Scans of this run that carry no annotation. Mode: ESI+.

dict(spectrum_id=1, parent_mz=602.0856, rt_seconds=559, mz=[81.0310, 99.0806, 117.0910, 175.1321, 186.1235, 215.1475, 247.8317, 248.1644, 273.1867, 319.1865], intensity=[57, 62, 100, 85, 64, 70, 62, 52, 71, 68])

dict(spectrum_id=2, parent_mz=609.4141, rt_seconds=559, mz=[99.0797, 117.0909, 186.1232, 247.8265, 273.1916, 364.2532, 429.2862, 438.2893, 487.8277, 609.4134], intensity=[4, 5, 4, 4, 3, 4, 3, 3, 3, 100])

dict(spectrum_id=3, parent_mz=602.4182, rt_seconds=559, mz=[81.0314, 99.0830, 117.0905, 186.1235, 248.1623, 267.1777, 273.1889, 389.2496, 409.2696, 447.3026], intensity=[89, 50, 100, 62, 53, 50, 64, 79, 59, 62])

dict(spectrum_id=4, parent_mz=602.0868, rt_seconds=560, mz=[81.0306, 117.0919, 175.1352, 186.1237, 215.1482, 244.1669, 247.8307, 248.1656, 273.1864, 447.2918], intensity=[75, 100, 59, 66, 50, 59, 50, 55, 70, 52])

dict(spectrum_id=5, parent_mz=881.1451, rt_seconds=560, mz=[99.0801, 101.0958, 108.0856, 115.0749, 117.0903, 175.1326, 204.1532, 233.1758, 262.1969, 291.2125], intensity=[37, 42, 40, 45, 85, 100, 35, 87, 57, 38])

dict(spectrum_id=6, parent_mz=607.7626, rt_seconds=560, mz=[81.0315, 99.0795, 117.0888, 186.1240, 247.8301, 305.8684, 331.2171, 389.2498, 505.3398, 605.4207], intensity=[51, 43, 60, 100, 52, 45, 53, 79, 56, 51])

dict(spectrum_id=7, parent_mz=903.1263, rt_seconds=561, mz=[244.1648, 447.2947, 505.3300, 621.4185, 679.4602, 900.1472, 900.6497, 901.1508, 901.6208, 903.1273], intensity=[2, 2, 2, 2, 2, 18, 17, 9, 11, 100])

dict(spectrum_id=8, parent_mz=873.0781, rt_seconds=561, mz=[87.0438, 533.2548, 593.2763, 849.5791, 850.0797, 850.5829, 870.0961, 870.5986, 871.1015, 873.0825], intensity=[15, 5, 13, 7, 6, 6, 18, 23, 16, 100])

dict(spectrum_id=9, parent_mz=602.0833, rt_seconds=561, mz=[81.0315, 117.0906, 186.1225, 215.1468, 244.1698, 247.8271, 273.1870, 409.2624, 438.2901, 505.3344], intensity=[65, 76, 45, 65, 65, 65, 100, 46, 42, 68])

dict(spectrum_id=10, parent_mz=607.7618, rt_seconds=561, mz=[81.0306, 117.0911, 175.1302, 215.1458, 247.8315, 267.1777, 447.2943, 505.3369, 563.3834, 605.4089], intensity=[52, 76, 45, 52, 66, 100, 40, 52, 41, 44])

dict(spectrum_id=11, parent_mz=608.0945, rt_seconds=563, mz=[99.0803, 117.0911, 186.1234, 267.1781, 331.2216, 351.2218, 389.2468, 438.2904, 505.3345, 563.3735], intensity=[82, 88, 72, 84, 59, 71, 59, 74, 100, 96])

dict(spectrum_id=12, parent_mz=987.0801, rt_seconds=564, mz=[901.6075, 902.5104, 902.6272, 903.1299, 903.6277, 903.8951, 904.1331, 904.4146, 904.6146, 983.1400], intensity=[3, 4, 100, 87, 47, 3, 24, 3, 7, 5])

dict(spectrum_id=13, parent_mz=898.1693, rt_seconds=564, mz=[117.0903, 175.1338, 389.2511, 447.2941, 505.3311, 563.3714, 621.4161, 679.4621, 737.5037, 795.5439], intensity=[64, 58, 68, 61, 77, 100, 80, 92, 60, 63])

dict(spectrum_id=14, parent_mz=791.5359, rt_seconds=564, mz=[87.0449, 99.0819, 157.1231, 190.9016, 233.1797, 787.5401, 788.5594, 789.0610, 789.5572, 791.5351], intensity=[11, 13, 17, 12, 19, 18, 17, 21, 53, 100])

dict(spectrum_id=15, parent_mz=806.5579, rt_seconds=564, mz=[115.0729, 117.0902, 337.1039, 365.1362, 728.0126, 802.6160, 802.8780, 803.6174, 804.5745, 806.5519], intensity=[24, 28, 17, 15, 16, 44, 16, 35, 23, 100])

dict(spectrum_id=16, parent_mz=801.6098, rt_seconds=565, mz=[157.1168, 228.2033, 233.1897, 699.0376, 797.5378, 798.6655, 799.5775, 799.6483, 800.0549, 801.6014], intensity=[9, 8, 14, 9, 9, 9, 17, 11, 9, 100])

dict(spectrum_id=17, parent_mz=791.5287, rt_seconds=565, mz=[87.0424, 99.0775, 117.0920, 157.1231, 768.5284, 769.0308, 787.5856, 789.0533, 789.5590, 791.5321], intensity=[10, 10, 9, 12, 11, 10, 11, 20, 33, 100])

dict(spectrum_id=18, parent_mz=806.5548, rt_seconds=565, mz=[117.0895, 157.1207, 802.5483, 802.6157, 803.5340, 803.5996, 804.0720, 804.5857, 804.7902, 806.5549], intensity=[17, 10, 23, 23, 17, 15, 14, 33, 14, 100])

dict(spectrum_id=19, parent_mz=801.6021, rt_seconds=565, mz=[157.1240, 175.1395, 229.1425, 438.2727, 447.3097, 797.5364, 797.6379, 798.5443, 800.0088, 801.6060], intensity=[27, 11, 8, 9, 10, 10, 9, 7, 10, 100])

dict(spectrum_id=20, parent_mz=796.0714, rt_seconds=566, mz=[99.0808, 157.1243, 175.1363, 228.2036, 792.0351, 792.5385, 793.0447, 793.4936, 794.0326, 794.4951], intensity=[34, 18, 17, 16, 100, 88, 28, 86, 18, 36])

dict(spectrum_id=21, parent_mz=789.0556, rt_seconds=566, mz=[99.0796, 157.1221, 215.1659, 768.5378, 769.0385, 785.5245, 786.0216, 786.5323, 787.0435, 789.0524], intensity=[27, 27, 17, 31, 24, 69, 100, 65, 39, 23])

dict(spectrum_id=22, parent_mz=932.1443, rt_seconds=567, mz=[117.0923, 175.1339, 233.1716, 928.1650, 928.6534, 929.1663, 929.6689, 930.1688, 930.6285, 932.1467], intensity=[11, 6, 6, 5, 7, 18, 11, 12, 22, 100])

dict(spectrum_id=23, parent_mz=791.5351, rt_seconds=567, mz=[99.0783, 117.0914, 157.1239, 233.1733, 235.1604, 747.4780, 787.5488, 789.0501, 789.5523, 791.5327], intensity=[20, 12, 26, 12, 9, 10, 14, 23, 26, 100])

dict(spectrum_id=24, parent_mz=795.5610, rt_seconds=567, mz=[117.0918, 157.1209, 206.1384, 235.1589, 791.5314, 792.0407, 792.5419, 793.0402, 793.4941, 794.0219], intensity=[13, 11, 16, 16, 71, 100, 66, 19, 49, 14])

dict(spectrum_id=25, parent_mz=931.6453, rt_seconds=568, mz=[117.0903, 233.1768, 447.2976, 621.4299, 795.5516, 928.1531, 928.6577, 929.1743, 929.6691, 931.6462], intensity=[7, 3, 4, 3, 3, 5, 10, 21, 13, 100])

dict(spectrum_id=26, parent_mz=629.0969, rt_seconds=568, mz=[81.0319, 117.0916, 233.1749, 244.1648, 247.8344, 267.1802, 389.2553, 505.3350, 545.3680, 629.0945], intensity=[11, 14, 5, 8, 4, 5, 4, 4, 4, 100])

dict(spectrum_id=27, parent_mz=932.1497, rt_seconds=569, mz=[117.0895, 175.1336, 679.4561, 928.1639, 928.6558, 929.1685, 929.6696, 930.1727, 930.6390, 932.1464], intensity=[4, 3, 3, 3, 2, 26, 19, 11, 24, 100])

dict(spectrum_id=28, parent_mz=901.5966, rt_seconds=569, mz=[87.0440, 117.0893, 878.5900, 879.1030, 879.5930, 898.9404, 899.1244, 899.6210, 899.9594, 901.5988], intensity=[17, 5, 11, 12, 6, 5, 22, 32, 4, 100])

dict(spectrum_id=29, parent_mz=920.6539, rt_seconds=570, mz=[117.0913, 175.1330, 233.1728, 244.1632, 273.1886, 563.3735, 677.9721, 789.9881, 916.6184, 917.1235], intensity=[100, 52, 64, 61, 58, 44, 66, 79, 62, 76])

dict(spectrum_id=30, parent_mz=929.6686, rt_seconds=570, mz=[117.0904, 175.1336, 505.3367, 563.3738, 621.4194, 679.4551, 737.5039, 795.5490, 853.5817, 929.6739], intensity=[30, 23, 18, 17, 20, 19, 17, 22, 17, 100])

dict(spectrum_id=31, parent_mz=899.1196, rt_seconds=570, mz=[81.0302, 87.0430, 849.5776, 878.5945, 879.0974, 879.6006, 895.1085, 896.6376, 897.1503, 899.1187], intensity=[22, 100, 26, 75, 50, 56, 24, 29, 25, 87])

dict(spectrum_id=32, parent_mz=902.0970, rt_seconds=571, mz=[87.0433, 273.1852, 337.1071, 878.5936, 879.0967, 879.5959, 899.1196, 899.6234, 900.1277, 902.0992], intensity=[12, 3, 3, 9, 9, 6, 25, 22, 18, 100])

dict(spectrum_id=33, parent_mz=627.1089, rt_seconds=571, mz=[81.0303, 117.0905, 175.1324, 186.1226, 215.1459, 233.1784, 247.8305, 305.8751, 447.2947, 505.3312], intensity=[53, 100, 50, 58, 51, 47, 59, 53, 75, 76])

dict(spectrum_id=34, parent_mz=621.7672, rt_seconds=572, mz=[81.0316, 117.0904, 175.1307, 186.1227, 233.1739, 247.8305, 447.2949, 505.3324, 618.7463, 619.3715], intensity=[46, 93, 48, 51, 49, 94, 71, 50, 50, 100])

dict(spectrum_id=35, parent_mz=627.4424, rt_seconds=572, mz=[117.0900, 175.1318, 186.1256, 215.1440, 247.8284, 389.2491, 447.2904, 467.3105, 505.3392, 621.4273], intensity=[65, 59, 79, 100, 81, 59, 67, 67, 72, 81])

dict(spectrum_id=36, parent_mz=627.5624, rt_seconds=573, mz=[99.0984, 117.1149, 175.1656, 186.1585, 247.8736, 267.2280, 447.3802, 505.4336, 563.4828, 621.5410], intensity=[59, 54, 57, 67, 66, 100, 75, 65, 66, 72])

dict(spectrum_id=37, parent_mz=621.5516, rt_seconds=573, mz=[81.0457, 99.0989, 117.1136, 186.1567, 215.1869, 233.2207, 247.8765, 409.3481, 447.3801, 619.4916], intensity=[58, 52, 74, 65, 67, 52, 88, 60, 83, 100])

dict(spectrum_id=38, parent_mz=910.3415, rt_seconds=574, mz=[87.0598, 99.0998, 108.1063, 115.0983, 117.1124, 175.1654, 204.1884, 233.2188, 262.2495, 291.2719], intensity=[53, 30, 53, 36, 94, 100, 33, 99, 31, 52])

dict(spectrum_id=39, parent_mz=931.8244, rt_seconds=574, mz=[117.1124, 505.4296, 621.5346, 679.5902, 737.6416, 795.6996, 911.8062, 929.3455, 929.8466, 931.8238], intensity=[1, 2, 2, 2, 3, 2, 1, 17, 18, 100])

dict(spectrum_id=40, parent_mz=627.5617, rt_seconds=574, mz=[81.0474, 117.1124, 186.1581, 267.2268, 389.3279, 438.3706, 447.3784, 505.4274, 563.4790, 621.5433], intensity=[81, 100, 73, 63, 84, 61, 99, 96, 83, 78])

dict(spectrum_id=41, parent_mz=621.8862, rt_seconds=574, mz=[81.0466, 117.1127, 175.1659, 247.8756, 248.2127, 380.3197, 389.3267, 447.3795, 505.4332, 619.4903], intensity=[51, 100, 70, 98, 46, 53, 78, 70, 46, 67])

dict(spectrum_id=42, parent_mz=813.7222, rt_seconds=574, mz=[447.3036, 461.3240, 507.3769, 534.3641, 535.3722, 536.3765, 811.7380, 811.7855, 812.2155, 813.7239], intensity=[12, 13, 15, 22, 83, 34, 7, 6, 9, 100])

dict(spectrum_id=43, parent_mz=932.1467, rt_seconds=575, mz=[447.2911, 505.3376, 563.3742, 621.4190, 679.4579, 737.5025, 929.1671, 929.6696, 930.1707, 932.1475], intensity=[2, 1, 2, 2, 2, 3, 16, 15, 9, 100])

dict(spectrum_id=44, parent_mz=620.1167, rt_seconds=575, mz=[117.0903, 175.1319, 244.1650, 247.8272, 302.2085, 380.2431, 438.2871, 447.2966, 505.3371, 563.3773], intensity=[64, 54, 100, 74, 55, 55, 59, 70, 70, 55])

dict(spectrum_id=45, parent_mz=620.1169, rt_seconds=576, mz=[81.0306, 117.0905, 228.8140, 247.8287, 267.1757, 273.1885, 389.2465, 438.2859, 447.2891, 467.3100], intensity=[70, 73, 65, 91, 100, 81, 66, 86, 76, 89])

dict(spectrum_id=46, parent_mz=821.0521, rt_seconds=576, mz=[99.0782, 235.1575, 764.8497, 797.5474, 798.0561, 817.6271, 818.0814, 818.5825, 819.0766, 821.0588], intensity=[13, 12, 12, 16, 14, 10, 30, 38, 20, 100])

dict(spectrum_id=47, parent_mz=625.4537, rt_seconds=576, mz=[117.0895, 186.1236, 228.8182, 247.8298, 267.1766, 305.8709, 389.2540, 447.2932, 467.3107, 621.4232], intensity=[82, 94, 47, 90, 66, 49, 61, 100, 52, 78])

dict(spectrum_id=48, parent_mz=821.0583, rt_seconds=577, mz=[99.0803, 157.1248, 337.1008, 338.1131, 764.5294, 797.5461, 798.0544, 818.0687, 818.5759, 821.0574], intensity=[13, 10, 9, 7, 8, 10, 9, 24, 19, 100])

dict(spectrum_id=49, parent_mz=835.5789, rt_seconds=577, mz=[157.1244, 175.1298, 186.1219, 200.1186, 313.1986, 782.8630, 795.5433, 833.1021, 833.6118, 835.5790], intensity=[12, 16, 12, 11, 9, 11, 9, 22, 25, 100])

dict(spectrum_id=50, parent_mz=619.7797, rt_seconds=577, mz=[81.0299, 117.0906, 186.1254, 215.1445, 247.8307, 273.1846, 389.2483, 438.2881, 447.2842, 496.3291], intensity=[50, 75, 100, 57, 71, 59, 62, 61, 67, 55])

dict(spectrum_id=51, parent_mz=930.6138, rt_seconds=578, mz=[447.2939, 505.3345, 563.3812, 621.4154, 679.4582, 737.5018, 795.5399, 928.1431, 928.6473, 930.6257], intensity=[15, 24, 18, 19, 21, 22, 18, 28, 23, 100])

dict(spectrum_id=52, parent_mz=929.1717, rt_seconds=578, mz=[447.2927, 505.3352, 563.3733, 621.4220, 679.4604, 737.5010, 795.5392, 853.5858, 911.6318, 929.1660], intensity=[15, 16, 19, 17, 23, 16, 19, 21, 17, 100])

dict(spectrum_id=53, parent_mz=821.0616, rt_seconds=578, mz=[157.1219, 251.1271, 309.2231, 337.1028, 797.5460, 798.0475, 818.0782, 818.5754, 819.0833, 821.0549], intensity=[13, 6, 7, 7, 10, 7, 36, 29, 17, 100])

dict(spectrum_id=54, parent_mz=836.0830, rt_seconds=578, mz=[117.0900, 215.1646, 337.1069, 467.3128, 621.4144, 783.5333, 833.1071, 833.5962, 834.0847, 836.0859], intensity=[14, 14, 23, 11, 10, 10, 25, 11, 12, 100])

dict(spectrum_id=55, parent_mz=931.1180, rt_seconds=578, mz=[87.0428, 99.0797, 621.4190, 679.4578, 737.4979, 795.5460, 928.1376, 928.6466, 929.1693, 931.1219], intensity=[12, 12, 15, 13, 13, 12, 27, 33, 100, 94])

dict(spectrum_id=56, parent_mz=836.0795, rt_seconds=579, mz=[99.0762, 206.1442, 337.1035, 409.2665, 583.9094, 783.5342, 833.0983, 833.6043, 834.1025, 836.0776], intensity=[10, 8, 10, 8, 8, 17, 15, 12, 11, 100])

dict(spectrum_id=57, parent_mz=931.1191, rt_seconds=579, mz=[87.0434, 505.3337, 563.3770, 621.4185, 679.4634, 908.1201, 928.1414, 928.6465, 929.1681, 931.1225], intensity=[10, 7, 6, 5, 6, 7, 25, 27, 52, 100])

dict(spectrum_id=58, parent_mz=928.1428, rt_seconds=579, mz=[87.0439, 117.0920, 505.3336, 563.3737, 679.4610, 795.5433, 907.6212, 908.1136, 908.6203, 928.1402], intensity=[90, 40, 50, 40, 49, 41, 43, 44, 57, 100])

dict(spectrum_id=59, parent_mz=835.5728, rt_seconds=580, mz=[87.0439, 99.0787, 101.0947, 267.1801, 337.1040, 557.2592, 783.1891, 833.1003, 833.5991, 835.5755], intensity=[7, 8, 6, 6, 10, 5, 5, 17, 18, 100])

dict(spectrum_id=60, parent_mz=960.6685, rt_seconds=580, mz=[337.1058, 737.5292, 795.5448, 957.1813, 957.3132, 957.6252, 957.6849, 958.1824, 958.6780, 960.6639], intensity=[9, 6, 5, 6, 5, 7, 9, 18, 14, 100])

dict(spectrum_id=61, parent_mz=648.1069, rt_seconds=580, mz=[117.0930, 215.1442, 233.1734, 247.8304, 337.1037, 338.1079, 409.2660, 646.1111, 646.4333, 648.1057], intensity=[5, 6, 3, 3, 100, 10, 3, 3, 5, 61])

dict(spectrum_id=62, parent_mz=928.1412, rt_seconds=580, mz=[87.0439, 117.0896, 447.2905, 563.3698, 679.4566, 907.6118, 908.1230, 908.6288, 925.6628, 928.1378], intensity=[65, 19, 26, 18, 20, 19, 57, 25, 18, 100])

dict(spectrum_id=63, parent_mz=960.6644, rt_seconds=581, mz=[87.0448, 117.0894, 563.3809, 621.4273, 795.5397, 853.5915, 957.6642, 958.1848, 958.6896, 960.6625], intensity=[5, 5, 6, 4, 4, 4, 5, 12, 14, 100])

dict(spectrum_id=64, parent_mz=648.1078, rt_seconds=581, mz=[81.0300, 87.0439, 117.0909, 175.1305, 247.8298, 337.1039, 338.1088, 447.2937, 467.3167, 648.1093], intensity=[6, 4, 8, 6, 4, 100, 10, 4, 4, 77])

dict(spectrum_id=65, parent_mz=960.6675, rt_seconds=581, mz=[389.2502, 621.4189, 737.5004, 795.5410, 853.6016, 957.1859, 957.6749, 958.1901, 958.6936, 960.6665], intensity=[3, 2, 4, 2, 2, 2, 4, 12, 17, 100])

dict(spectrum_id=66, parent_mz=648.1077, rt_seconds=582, mz=[81.0304, 99.0787, 117.0908, 186.1230, 215.1405, 267.1721, 337.1036, 338.1086, 646.4561, 648.1064], intensity=[4, 4, 7, 5, 3, 3, 67, 6, 5, 100])

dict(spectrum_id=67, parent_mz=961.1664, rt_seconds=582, mz=[117.0865, 563.3704, 679.4556, 737.4965, 957.6772, 958.1927, 958.6870, 959.1916, 959.6577, 961.1689], intensity=[3, 3, 3, 4, 5, 15, 15, 8, 28, 100])

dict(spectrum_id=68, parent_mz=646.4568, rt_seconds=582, mz=[99.0798, 117.0905, 215.1451, 244.1661, 247.8286, 255.1570, 286.8587, 337.1049, 447.2990, 621.4212], intensity=[13, 32, 12, 15, 14, 12, 18, 100, 12, 15])

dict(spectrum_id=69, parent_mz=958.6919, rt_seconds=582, mz=[233.1741, 505.3381, 621.4133, 737.5022, 738.5018, 853.5747, 911.6301, 956.1987, 957.1702, 958.6910], intensity=[13, 16, 12, 14, 16, 16, 13, 15, 13, 100])

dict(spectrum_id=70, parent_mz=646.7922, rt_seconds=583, mz=[81.0310, 117.0895, 157.1034, 186.1223, 244.1686, 247.8293, 267.1772, 273.1873, 337.1049, 646.7844], intensity=[30, 29, 17, 22, 18, 20, 24, 15, 100, 32])

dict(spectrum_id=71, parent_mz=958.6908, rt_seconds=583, mz=[87.0450, 117.0913, 563.3760, 737.5046, 795.5449, 853.5863, 955.7041, 956.1992, 957.1769, 958.6913], intensity=[17, 15, 13, 23, 22, 14, 12, 16, 12, 100])

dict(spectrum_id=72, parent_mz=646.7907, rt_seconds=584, mz=[81.0303, 99.0790, 117.0901, 175.1324, 186.1257, 267.1766, 305.8696, 337.1046, 389.2505, 563.3763], intensity=[18, 17, 24, 13, 14, 15, 16, 100, 16, 14])

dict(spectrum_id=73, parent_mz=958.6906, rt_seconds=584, mz=[117.0917, 505.3361, 563.3769, 621.4146, 679.4587, 737.5078, 795.5421, 853.5859, 956.2053, 958.6839], intensity=[21, 17, 17, 22, 28, 30, 18, 18, 15, 100])

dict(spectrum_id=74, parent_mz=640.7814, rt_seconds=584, mz=[81.0312, 117.0907, 175.1325, 186.1238, 233.1732, 247.8272, 389.2495, 525.3514, 638.0949, 638.4232], intensity=[49, 100, 65, 53, 35, 38, 42, 36, 87, 40])

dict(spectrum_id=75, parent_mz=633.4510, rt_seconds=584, mz=[87.0438, 108.0864, 117.0888, 175.1318, 215.1461, 233.1712, 244.1635, 389.2477, 621.4158, 631.4026], intensity=[42, 39, 100, 51, 35, 28, 26, 24, 20, 56])

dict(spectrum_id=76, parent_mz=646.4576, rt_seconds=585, mz=[81.0304, 99.0798, 117.0898, 186.1240, 233.1732, 267.1782, 337.1043, 389.2525, 467.3084, 646.4566], intensity=[54, 44, 71, 49, 30, 49, 100, 32, 35, 35])

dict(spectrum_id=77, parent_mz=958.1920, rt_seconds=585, mz=[389.2489, 505.3367, 563.3782, 621.4213, 679.4622, 737.4969, 795.5423, 853.5876, 854.5911, 958.1879], intensity=[19, 26, 20, 37, 34, 29, 30, 21, 19, 100])

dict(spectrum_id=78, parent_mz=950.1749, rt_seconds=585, mz=[117.0925, 175.1322, 273.1838, 505.3361, 621.4249, 795.5364, 945.6363, 946.1448, 946.6482, 947.1520], intensity=[48, 38, 31, 30, 39, 30, 52, 100, 78, 43])

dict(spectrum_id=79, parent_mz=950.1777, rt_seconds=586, mz=[115.0739, 117.0905, 175.1332, 273.1891, 505.3375, 563.3804, 795.5422, 945.6500, 946.1396, 946.6497], intensity=[37, 50, 60, 49, 42, 42, 36, 41, 100, 54])

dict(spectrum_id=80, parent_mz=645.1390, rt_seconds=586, mz=[117.0928, 175.1341, 186.1244, 215.1435, 247.8310, 267.1770, 325.2204, 389.2574, 409.2694, 447.2896], intensity=[85, 60, 68, 61, 77, 100, 55, 74, 60, 62])

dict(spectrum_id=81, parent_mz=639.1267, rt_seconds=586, mz=[81.0304, 117.0906, 175.1350, 186.1248, 215.1450, 247.8211, 389.2462, 409.2679, 447.2901, 621.4205], intensity=[75, 98, 78, 73, 86, 58, 58, 61, 79, 100])

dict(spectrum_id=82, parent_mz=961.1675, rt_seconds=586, mz=[117.0903, 563.3768, 679.4598, 737.5060, 795.5458, 958.1879, 958.6907, 959.1926, 959.6572, 961.1686], intensity=[2, 2, 2, 2, 2, 14, 16, 10, 8, 100])

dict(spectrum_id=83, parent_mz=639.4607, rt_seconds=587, mz=[81.0304, 117.0906, 157.1211, 186.1217, 247.8280, 248.1608, 273.1828, 325.2000, 389.2459, 447.2902], intensity=[52, 92, 53, 75, 88, 55, 65, 66, 66, 100])

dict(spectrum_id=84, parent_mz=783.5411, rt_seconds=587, mz=[81.0293, 87.0442, 337.0949, 545.3657, 780.5425, 780.5731, 781.2139, 781.5325, 781.8776, 783.5323], intensity=[8, 12, 10, 7, 9, 11, 16, 10, 14, 100])

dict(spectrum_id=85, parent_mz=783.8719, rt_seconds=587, mz=[87.0446, 101.0940, 203.1274, 383.2636, 780.5173, 781.1975, 781.5266, 781.8809, 782.2208, 783.8747], intensity=[16, 8, 9, 8, 10, 15, 11, 11, 18, 100])

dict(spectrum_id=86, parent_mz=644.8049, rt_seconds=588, mz=[81.0312, 117.0914, 244.1649, 267.1775, 273.1880, 389.2533, 447.2933, 505.3314, 563.3755, 621.4173], intensity=[58, 52, 52, 78, 56, 60, 100, 65, 55, 66])

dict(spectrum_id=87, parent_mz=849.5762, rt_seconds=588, mz=[87.0443, 807.9929, 826.5815, 827.0701, 845.5770, 846.5815, 847.1039, 847.5193, 847.5937, 849.5746], intensity=[7, 6, 7, 6, 13, 8, 18, 6, 24, 100])

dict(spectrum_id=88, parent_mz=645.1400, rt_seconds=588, mz=[81.0315, 117.0906, 186.1236, 244.1653, 247.8289, 267.1756, 389.2526, 447.2914, 505.3357, 621.4216], intensity=[72, 69, 77, 91, 100, 94, 78, 69, 74, 69])

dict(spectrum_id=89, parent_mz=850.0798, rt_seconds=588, mz=[157.1202, 806.5304, 826.5675, 826.6017, 827.5775, 846.5865, 847.1032, 847.5979, 848.0899, 850.0781], intensity=[7, 7, 8, 7, 10, 9, 20, 34, 9, 100])

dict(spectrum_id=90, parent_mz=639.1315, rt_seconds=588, mz=[81.0303, 117.0912, 186.1247, 233.1731, 247.8302, 267.1771, 389.2487, 409.2701, 409.7704, 438.2922], intensity=[58, 93, 57, 63, 75, 87, 84, 83, 77, 100])

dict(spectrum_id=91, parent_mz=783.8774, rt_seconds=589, mz=[87.0422, 467.3082, 496.8436, 505.3378, 612.4161, 781.2141, 781.5379, 781.8860, 782.2216, 783.8751], intensity=[18, 6, 8, 7, 7, 12, 9, 32, 22, 100])

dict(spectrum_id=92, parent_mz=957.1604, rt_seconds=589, mz=[389.2514, 447.2923, 505.3354, 563.3860, 621.4231, 679.4624, 795.5435, 853.5866, 911.6312, 957.1641], intensity=[41, 56, 58, 54, 79, 100, 65, 66, 47, 62])

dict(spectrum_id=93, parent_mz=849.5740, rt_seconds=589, mz=[81.0290, 157.1282, 337.1050, 826.5682, 827.0698, 846.0920, 847.0960, 847.5997, 847.6804, 849.5741], intensity=[6, 6, 7, 8, 5, 5, 35, 32, 5, 100])

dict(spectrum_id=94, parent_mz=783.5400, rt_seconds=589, mz=[87.0438, 255.2291, 445.2749, 554.8731, 762.5168, 781.1514, 781.2068, 781.5217, 781.8820, 783.5330], intensity=[15, 7, 9, 10, 7, 7, 14, 12, 23, 100])

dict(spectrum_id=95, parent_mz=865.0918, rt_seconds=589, mz=[81.0299, 190.9022, 860.5800, 860.9086, 861.2385, 862.1133, 862.6290, 863.1151, 863.5737, 865.1006], intensity=[13, 13, 10, 13, 19, 15, 19, 12, 18, 100])

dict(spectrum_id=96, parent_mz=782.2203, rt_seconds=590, mz=[87.0422, 117.0900, 175.1337, 226.9584, 228.8189, 447.3130, 525.3540, 679.4688, 780.5472, 782.2229], intensity=[62, 33, 44, 31, 36, 41, 36, 33, 48, 100])

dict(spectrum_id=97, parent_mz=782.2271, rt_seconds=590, mz=[87.0449, 117.0956, 175.1334, 233.1749, 496.3359, 505.3359, 525.3599, 737.5000, 779.4998, 779.5769], intensity=[100, 57, 75, 85, 58, 61, 46, 51, 63, 60])

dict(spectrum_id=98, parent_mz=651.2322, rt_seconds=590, mz=[337.1036, 338.1090, 647.7670, 648.1089, 648.4431, 648.7780, 649.1115, 649.4462], intensity=[18, 4, 3, 92, 100, 65, 29, 11])

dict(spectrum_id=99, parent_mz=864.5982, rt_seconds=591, mz=[81.0307, 157.1265, 206.1401, 365.1308, 860.5820, 860.9202, 861.2481, 862.1232, 862.6290, 864.6010], intensity=[7, 8, 8, 11, 11, 13, 12, 17, 18, 100])

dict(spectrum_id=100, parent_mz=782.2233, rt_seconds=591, mz=[117.0923, 175.1352, 554.3777, 762.5122, 778.3510, 779.5058, 779.5491, 780.2347, 780.5518, 782.2222], intensity=[35, 31, 23, 22, 25, 40, 34, 36, 29, 100])

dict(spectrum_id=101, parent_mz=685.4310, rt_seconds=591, mz=[157.1219, 291.2192, 337.1075, 365.1379, 403.2450, 682.4684, 682.8022, 683.1370, 683.4731, 685.4393], intensity=[7, 7, 8, 8, 11, 9, 8, 10, 13, 100])

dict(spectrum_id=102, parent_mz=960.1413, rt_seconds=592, mz=[87.0438, 505.3361, 563.3741, 679.4624, 853.5828, 956.2048, 957.1628, 957.6667, 958.1850, 960.1459], intensity=[8, 7, 7, 7, 5, 6, 26, 22, 49, 100])

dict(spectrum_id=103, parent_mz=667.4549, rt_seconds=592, mz=[117.0896, 186.1234, 267.1780, 365.1372, 563.3768, 621.4183, 648.4470, 648.7862, 665.4453, 667.4568], intensity=[11, 11, 9, 16, 11, 11, 24, 9, 13, 100])

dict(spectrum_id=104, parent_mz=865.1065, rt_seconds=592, mz=[860.9169, 861.2524, 861.5925, 862.1229, 862.6150, 862.6780, 863.0876, 863.1382, 863.5706, 865.0983], intensity=[21, 8, 8, 12, 21, 8, 9, 21, 22, 100])

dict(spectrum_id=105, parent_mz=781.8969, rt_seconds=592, mz=[87.0438, 108.0853, 233.1713, 389.2498, 402.9465, 438.2926, 563.3721, 641.4377, 737.5010, 779.5457], intensity=[82, 85, 82, 75, 75, 87, 82, 91, 93, 100])

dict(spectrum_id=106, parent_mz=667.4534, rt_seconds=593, mz=[99.0814, 117.0925, 157.1019, 325.1984, 365.1345, 648.4542, 648.7736, 664.4573, 665.1316, 667.4531], intensity=[7, 8, 10, 10, 19, 12, 8, 8, 7, 100])

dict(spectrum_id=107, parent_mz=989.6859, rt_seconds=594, mz=[959.6614, 961.1447, 961.6738, 986.1739, 986.6751, 986.7188, 987.2087, 987.7094, 988.1838, 989.6859], intensity=[5, 8, 6, 7, 5, 9, 12, 16, 7, 100])

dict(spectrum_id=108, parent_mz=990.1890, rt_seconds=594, mz=[117.0892, 960.1497, 960.6625, 986.1927, 986.7000, 987.2123, 987.7011, 988.2145, 988.6793, 990.1877], intensity=[6, 3, 10, 3, 6, 15, 10, 10, 45, 100])

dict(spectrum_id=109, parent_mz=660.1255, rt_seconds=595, mz=[87.0460, 99.0815, 117.0919, 379.2494, 389.2521, 657.0935, 657.4363, 657.7746, 658.1089, 658.4432], intensity=[20, 24, 17, 17, 19, 17, 85, 100, 59, 33])

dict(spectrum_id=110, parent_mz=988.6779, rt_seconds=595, mz=[99.0842, 117.0892, 156.0928, 175.1356, 447.2827, 679.4495, 853.5832, 960.1509, 986.2008, 988.6840], intensity=[8, 8, 9, 12, 8, 8, 9, 8, 17, 100])

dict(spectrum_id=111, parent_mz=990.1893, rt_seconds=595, mz=[563.3698, 853.5947, 961.1682, 986.1955, 986.7084, 987.2154, 987.7066, 988.2102, 988.6854, 990.1899], intensity=[3, 4, 3, 3, 6, 8, 12, 9, 41, 100])

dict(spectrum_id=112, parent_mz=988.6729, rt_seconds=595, mz=[115.0704, 117.0912, 505.3290, 563.3809, 737.5011, 853.6004, 903.1221, 986.1953, 986.7017, 988.6812], intensity=[8, 7, 7, 9, 8, 7, 8, 13, 9, 100])

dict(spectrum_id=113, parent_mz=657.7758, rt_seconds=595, mz=[81.0310, 117.0891, 186.1220, 215.1429, 244.1667, 248.1664, 305.2003, 409.2654, 582.3956, 657.7706], intensity=[17, 46, 17, 20, 20, 14, 20, 13, 13, 100])

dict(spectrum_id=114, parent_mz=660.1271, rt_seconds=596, mz=[117.0900, 233.1739, 244.1655, 389.2469, 447.2943, 621.4113, 657.4401, 657.7800, 658.1117, 658.4415], intensity=[32, 24, 30, 26, 35, 38, 71, 100, 64, 57])

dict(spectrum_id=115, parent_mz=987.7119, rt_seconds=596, mz=[117.0901, 447.2904, 505.3315, 621.4070, 679.4660, 737.5035, 738.4997, 985.2304, 986.2092, 987.7120], intensity=[22, 23, 18, 18, 25, 22, 15, 18, 33, 100])

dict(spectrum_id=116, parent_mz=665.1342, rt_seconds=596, mz=[117.0880, 215.1451, 302.2125, 305.8711, 389.2489, 447.3022, 505.3362, 563.3690, 621.4192, 663.4446], intensity=[80, 61, 72, 93, 84, 98, 73, 55, 100, 70])

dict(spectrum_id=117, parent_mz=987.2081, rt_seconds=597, mz=[157.1243, 389.2532, 447.2907, 563.3774, 621.4259, 679.4631, 737.4948, 795.5546, 969.6872, 987.2059], intensity=[19, 19, 19, 20, 27, 26, 19, 16, 16, 100])

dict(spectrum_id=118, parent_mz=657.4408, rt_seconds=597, mz=[117.0888, 175.1337, 186.1229, 244.1699, 247.1559, 302.2075, 350.2165, 505.3362, 621.4175, 657.4455], intensity=[80, 44, 46, 44, 49, 32, 30, 33, 30, 100])

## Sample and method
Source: Homo sapiens
Acquired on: maXis
Sample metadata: material: feces
Dataset: Danone fermentation study
MassIVE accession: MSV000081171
